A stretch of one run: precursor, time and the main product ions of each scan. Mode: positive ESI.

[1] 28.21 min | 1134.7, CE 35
371.4 10
409.4 6
419.6 4
487.1 4
517.3 4
550.4 4
587.3 4
642.4 4
711.1 6
757.5 4
894.5 6
1038.9 4
1088.4 36
1091.9 34
1095.2 3
1097.5 13
1099.9 11
1102.4 12
1103.4 7
1104.6 18
1105.7 8
1106.6 36
1107.5 8
1108.3 3
1110.5 25
1111.6 58
1113.0 22
1113.8 5
1115.0 43
1116.0 15
1116.8 5
1117.6 6
1118.8 100
1120.5 22
1121.6 16
1125.6 7

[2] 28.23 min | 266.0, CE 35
102.1 5
103.1 3
249.0 100

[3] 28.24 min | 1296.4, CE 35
514.8 6
895.6 6
1001.8 9
1232.8 10
1233.7 10
1236.2 6
1239.1 6
1241.4 9
1243.5 12
1244.4 10
1245.8 9
1247.2 7
1248.9 10
1252.6 9
1254.0 16
1255.2 11
1257.2 15
1258.3 27
1259.2 14
1260.7 8
1261.7 36
1262.7 25
1264.0 31
1268.7 15
1270.0 36
1272.7 15
1273.5 35
1274.9 41
1276.2 28
1277.5 84
1278.5 100
1279.3 18
1280.6 10
1281.3 30
1282.0 7
1283.7 13

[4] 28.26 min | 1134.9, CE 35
457.8 4
468.4 3
527.5 3
589.1 5
662.3 3
806.4 3
829.3 5
965.9 3
1079.0 13
1080.1 4
1082.9 17
1085.1 8
1092.0 18
1092.9 6
1095.7 7
1098.2 35
1099.4 23
1102.1 15
1103.7 9
1104.7 21
1105.7 9
1107.4 25
1109.4 3
1110.4 3
1111.1 21
1112.0 36
1112.8 11
1113.5 24
1115.7 27
1117.2 44
1118.2 100
1119.3 52
1120.3 30
1121.5 4
1122.8 9
1124.4 3

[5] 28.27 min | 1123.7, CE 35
994.6 7
995.6 4
1065.7 100
1066.7 57
1067.7 20
1095.6 4
1105.6 21
1106.6 14
1107.7 5

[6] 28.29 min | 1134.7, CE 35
407.3 7
449.9 8
489.4 8
515.4 6
517.3 6
537.7 4
540.3 7
568.3 6
582.9 5
754.9 5
757.5 4
790.5 5
1074.8 7
1090.5 19
1091.4 14
1092.0 18
1092.7 14
1096.7 15
1098.6 5
1099.7 5
1101.4 11
1103.7 7
1104.8 5
1106.9 19
1111.0 6
1111.6 46
1112.5 27
1114.2 17
1115.4 31
1117.0 28
1118.3 100
1118.9 57
1120.4 66
1121.6 11
1122.6 7
1123.2 11

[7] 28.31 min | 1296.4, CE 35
419.4 12
516.5 5
892.4 8
921.2 5
1184.9 4
1236.5 4
1245.2 24
1246.5 15
1249.0 13
1251.4 8
1253.1 7
1256.9 20
1258.0 22
1258.9 18
1259.8 5
1260.9 14
1262.4 54
1263.1 18
1264.3 31
1265.1 14
1267.5 72
1268.4 11
1269.7 57
1270.7 35
1271.5 47
1272.4 13
1273.5 25
1274.1 8
1275.3 60
1276.2 21
1278.0 100
1279.2 18
1280.2 4
1281.2 55
1282.0 9
1283.0 12

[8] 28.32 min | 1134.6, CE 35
401.4 6
406.8 11
415.1 9
440.7 10
452.3 5
510.2 6
517.9 7
528.1 8
586.4 8
757.7 8
785.5 7
849.6 8
959.8 6
1039.6 5
1081.7 63
1088.5 23
1090.6 63
1097.8 30
1098.7 21
1101.3 7
1105.2 14
1107.9 49
1109.4 100
1112.2 90
1113.5 31
1114.4 39
1115.3 61
1116.2 45
1116.9 24
1118.0 68
1118.8 18
1119.5 66
1121.2 29
1122.1 15
1123.2 13
1130.5 8

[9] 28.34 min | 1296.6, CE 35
684.5 4
1139.0 5
1216.6 7
1227.3 6
1234.9 9
1246.7 20
1249.4 8
1250.5 16
1251.7 15
1252.4 7
1253.0 9
1255.0 5
1257.6 6
1259.6 12
1260.3 21
1261.3 16
1262.7 11
1263.4 9
1264.0 7
1265.0 40
1265.9 4
1267.0 12
1268.1 36
1269.6 43
1270.7 40
1272.3 41
1273.4 39
1274.3 20
1275.2 30
1275.9 28
1277.0 15
1278.1 100
1279.1 18
1280.0 14
1280.6 14
1281.5 9

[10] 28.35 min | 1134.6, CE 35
439.0 8
439.7 4
453.2 4
487.5 5
531.6 5
604.5 3
626.5 6
751.6 4
757.5 5
806.0 5
1087.1 7
1092.1 5
1092.7 5
1093.4 14
1099.4 5
1102.7 5
1104.1 33
1104.9 10
1106.0 4
1107.5 14
1109.4 36
1111.3 26
1112.7 22
1113.8 22
1114.7 34
1115.4 11
1116.2 27
1117.1 8
1118.0 68
1118.7 100
1119.5 11
1120.7 19
1121.5 11
1124.5 4
1125.4 3
1128.8 4

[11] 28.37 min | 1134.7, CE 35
414.7 16
434.0 3
449.7 6
458.5 5
497.7 3
624.3 6
695.4 4
733.5 6
784.8 5
788.2 4
905.8 6
999.1 4
1029.4 4
1065.4 12
1071.7 31
1087.2 4
1090.5 22
1091.5 11
1092.6 30
1093.8 27
1103.7 7
1106.8 54
1108.8 14
1109.5 40
1111.5 48
1112.5 29
1113.8 20
1114.8 25
1116.0 37
1116.7 60
1117.6 4
1118.5 100
1120.1 52
1120.9 4
1122.0 8
1127.2 7

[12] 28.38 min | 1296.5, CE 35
631.0 5
977.4 4
1123.8 8
1165.0 5
1186.3 11
1209.5 14
1220.8 5
1221.7 5
1223.1 8
1243.3 7
1244.1 7
1246.2 21
1251.3 25
1252.0 11
1252.8 15
1253.4 9
1259.7 20
1261.4 18
1262.5 9
1264.6 71
1265.6 15
1267.4 7
1268.4 30
1270.0 38
1270.7 44
1271.9 5
1272.6 15
1273.7 18
1274.5 10
1275.8 69
1277.8 100
1278.5 30
1279.8 12
1281.2 33
1282.0 18
1290.1 4

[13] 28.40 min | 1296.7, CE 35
791.6 4
955.6 5
1017.1 5
1083.3 7
1102.5 5
1221.8 18
1228.5 21
1238.7 9
1243.8 30
1245.6 22
1250.6 5
1252.8 19
1256.5 6
1257.7 11
1258.9 18
1260.2 12
1261.2 40
1262.1 23
1263.0 18
1264.5 21
1265.4 11
1266.5 5
1268.2 26
1269.3 18
1270.4 25
1271.4 40
1272.7 12
1273.5 37
1274.5 47
1275.6 39
1276.5 30
1277.4 27
1278.2 100
1279.8 20
1280.9 66
1282.9 16

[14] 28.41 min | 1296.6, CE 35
1138.3 12
1170.0 12
1170.7 11
1185.8 14
1230.5 16
1242.2 13
1245.3 30
1247.5 12
1248.4 10
1250.1 10
1251.5 26
1252.3 17
1253.0 10
1255.0 22
1257.2 19
1258.8 10
1259.5 48
1262.3 44
1263.0 19
1265.7 29
1267.0 36
1268.0 31
1269.3 25
1270.1 33
1270.9 19
1272.0 19
1273.3 26
1274.3 19
1275.7 84
1277.0 51
1278.0 65
1278.6 100
1279.5 20
1280.5 13
1281.6 43
1282.4 9

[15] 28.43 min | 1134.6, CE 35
395.9 4
397.8 5
476.5 7
500.3 4
507.2 4
515.4 22
516.4 4
578.4 4
626.5 6
627.7 5
757.7 5
768.2 7
831.3 4
873.1 4
985.4 8
986.6 5
1077.3 13
1091.6 19
1095.3 24
1100.8 23
1101.7 28
1105.6 4
1107.9 41
1109.3 38
1111.5 45
1112.5 11
1113.8 25
1115.3 50
1116.3 28
1117.8 17
1119.2 100
1120.0 10
1121.1 14
1122.6 6
1123.7 3
1125.1 4

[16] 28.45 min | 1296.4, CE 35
497.3 6
516.3 6
540.3 5
624.1 8
927.2 9
983.4 4
1111.6 9
1153.7 6
1215.5 8
1243.2 24
1247.1 20
1248.4 6
1249.5 24
1253.9 32
1254.8 24
1257.5 25
1259.7 29
1261.6 7
1262.9 32
1264.9 8
1266.3 14
1267.1 13
1268.1 19
1269.2 7
1270.5 41
1273.3 20
1274.6 24
1275.6 94
1276.5 8
1277.6 89
1278.5 100
1279.8 38
1280.6 14
1281.4 16
1282.5 16
1285.2 5

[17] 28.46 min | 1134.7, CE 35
397.7 9
488.3 4
515.5 4
558.7 8
660.2 6
661.5 4
689.0 3
731.6 10
757.0 4
841.0 5
887.8 3
893.4 5
908.0 14
922.3 4
934.7 4
975.5 3
1097.4 67
1098.0 35
1099.3 20
1103.9 19
1104.8 11
1105.8 29
1107.1 9
1109.3 29
1110.0 28
1111.3 100
1112.0 69
1112.7 39
1114.0 28
1115.0 67
1116.0 87
1117.3 11
1119.2 91
1119.9 38
1120.5 14
1122.3 6

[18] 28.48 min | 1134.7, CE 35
369.9 4
445.1 3
525.4 4
536.2 5
541.5 4
578.0 4
585.7 5
643.3 8
1061.0 6
1087.7 4
1093.0 6
1094.0 10
1095.0 30
1096.4 3
1097.4 7
1099.0 12
1100.9 4
1102.3 40
1104.5 10
1106.6 20
1107.6 7
1108.3 15
1109.5 52
1110.6 59
1112.1 27
1112.9 37
1113.7 6
1114.5 17
1115.4 70
1116.4 56
1118.3 100
1119.6 50
1121.1 61
1122.9 4
1126.5 6

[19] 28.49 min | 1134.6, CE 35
666.4 5
735.6 3
868.4 4
1079.0 13
1090.3 6
1097.5 9
1100.1 9
1101.7 10
1105.8 10
1106.5 6
1108.5 12
1109.9 27
1110.9 26
1111.7 8
1112.5 26
1114.3 12
1115.3 14
1116.3 36
1118.4 100
1119.0 48
1119.9 21
1121.0 6
1121.9 6

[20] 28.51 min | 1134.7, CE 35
415.0 5
435.2 5
485.9 4
515.4 4
518.8 4
587.4 7
643.4 4
662.3 4
770.2 3
998.9 3
1061.2 4
1070.9 9
1082.7 12
1085.1 5
1086.4 13
1087.6 5
1090.2 10
1098.3 8
1100.5 23
1102.4 23
1104.3 27
1107.0 13
1107.7 3
1109.6 12
1110.4 14
1111.7 60
1112.4 15
1114.4 23
1115.4 17
1116.5 74
1117.5 9
1118.5 100
1119.6 37
1120.5 21
1121.1 5
1123.7 7

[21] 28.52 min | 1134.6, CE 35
354.5 5
475.5 4
525.5 8
578.5 5
615.4 4
643.1 7
670.6 4
791.6 5
806.4 4
828.3 4
859.7 4
966.3 4
970.2 5
975.4 6
1011.2 4
1037.3 8
1080.4 5
1086.1 5
1088.6 22
1098.4 15
1102.1 21
1102.9 24
1105.5 21
1107.3 23
1108.5 16
1109.3 46
1110.1 17
1111.8 27
1115.2 15
1116.1 31
1117.1 44
1118.2 100
1119.4 94
1120.3 22
1121.5 24
1122.7 8

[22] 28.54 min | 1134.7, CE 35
344.9 6
425.5 5
438.1 4
447.3 4
515.4 8
516.3 7
518.9 7
522.2 4
580.8 6
596.5 4
620.6 6
806.7 12
984.8 4
1021.5 5
1081.5 7
1089.6 4
1091.3 13
1095.4 16
1100.9 7
1102.9 10
1104.6 30
1106.8 11
1107.9 30
1109.1 7
1110.4 5
1111.8 36
1112.8 8
1114.4 35
1115.4 89
1116.3 9
1117.0 27
1117.9 100
1118.7 65
1119.4 15
1121.1 33
1122.8 6

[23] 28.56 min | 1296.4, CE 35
428.5 7
953.4 9
1004.7 8
1019.0 6
1107.1 10
1170.2 11
1172.3 10
1181.3 11
1193.9 7
1211.7 20
1237.5 29
1238.9 19
1240.9 24
1246.2 18
1249.5 39
1253.1 32
1253.8 29
1259.6 17
1261.1 8
1262.1 20
1262.8 31
1264.4 33
1266.9 57
1267.7 65
1270.4 54
1271.3 26
1272.3 15
1273.2 8
1275.0 45
1275.8 39
1276.5 20
1277.6 65
1278.4 100
1279.6 21
1280.4 13
1281.3 26

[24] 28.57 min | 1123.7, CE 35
994.5 7
995.6 6
1037.7 4
1065.6 100
1066.7 63
1067.8 21
1095.6 3
1105.6 23
1106.7 16
1107.6 5

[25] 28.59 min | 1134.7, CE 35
384.3 4
406.3 4
427.9 3
444.9 3
484.6 5
537.6 4
703.2 5
734.1 4
829.4 3
1039.4 5
1066.8 21
1081.0 13
1083.9 6
1088.4 12
1093.5 18
1095.6 27
1096.2 10
1100.9 24
1102.2 13
1104.5 26
1106.6 37
1108.4 3
1109.2 10
1110.0 7
1111.8 97
1113.7 15
1114.4 13
1115.3 5
1116.4 45
1118.5 100
1119.4 57
1120.4 16
1121.8 13
1125.4 3

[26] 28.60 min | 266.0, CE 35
249.0 100

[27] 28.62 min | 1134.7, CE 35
384.2 3
410.7 6
462.1 3
489.0 4
515.3 3
791.4 4
796.4 4
894.1 3
981.4 3
1073.9 14
1081.6 7
1088.5 12
1092.0 14
1093.3 9
1095.4 14
1099.3 9
1106.0 38
1107.0 13
1108.4 17
1109.5 18
1111.4 12
1114.4 18
1115.8 18
1116.6 18
1118.3 100
1119.8 26
1120.5 14
1121.4 27
1126.7 10

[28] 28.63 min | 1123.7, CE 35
994.6 7
995.6 5
1037.7 4
1065.6 100
1066.6 65
1067.6 18
1095.5 4
1105.7 25
1106.7 15
1107.8 6

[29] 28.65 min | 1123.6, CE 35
994.6 6
995.6 5
1037.7 5
1065.6 100
1066.7 56
1067.7 18
1095.6 4
1105.7 27
1106.7 13
1107.8 3

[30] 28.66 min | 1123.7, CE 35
994.7 7
995.6 4
1037.7 4
1065.6 100
1066.6 60
1067.7 21
1095.7 4
1105.7 24
1106.7 15
1107.8 5

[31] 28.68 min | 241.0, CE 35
195.0 46
205.2 13
222.9 100

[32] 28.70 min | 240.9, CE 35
195.0 49
205.1 12
223.0 100

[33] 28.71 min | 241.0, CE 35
194.9 45
205.0 12
223.0 100

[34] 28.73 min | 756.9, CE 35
287.1 85
433.0 100
449.0 8
594.9 22
611.0 4

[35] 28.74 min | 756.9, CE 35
287.1 87
433.0 100
449.2 6
594.9 19
611.0 4

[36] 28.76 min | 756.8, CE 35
287.2 89
433.0 100
449.1 6
595.0 20
611.0 4

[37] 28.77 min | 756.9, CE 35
287.1 82
433.0 100
449.2 6
595.0 22
611.0 4

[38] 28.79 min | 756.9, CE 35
287.2 81
433.0 100
449.2 6
594.9 22
611.0 3

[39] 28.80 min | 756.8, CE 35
287.1 83
433.0 100
449.1 7
594.9 19

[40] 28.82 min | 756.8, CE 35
287.1 83
433.0 100
449.1 6
595.0 19
611.0 3

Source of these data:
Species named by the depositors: Lotus japonicus
Acquired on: LTQ-FT (Thermo Fisher Scientific)
Sample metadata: ecotype: B-129; organism: Lotus japonicus; tissue: leaf
Project: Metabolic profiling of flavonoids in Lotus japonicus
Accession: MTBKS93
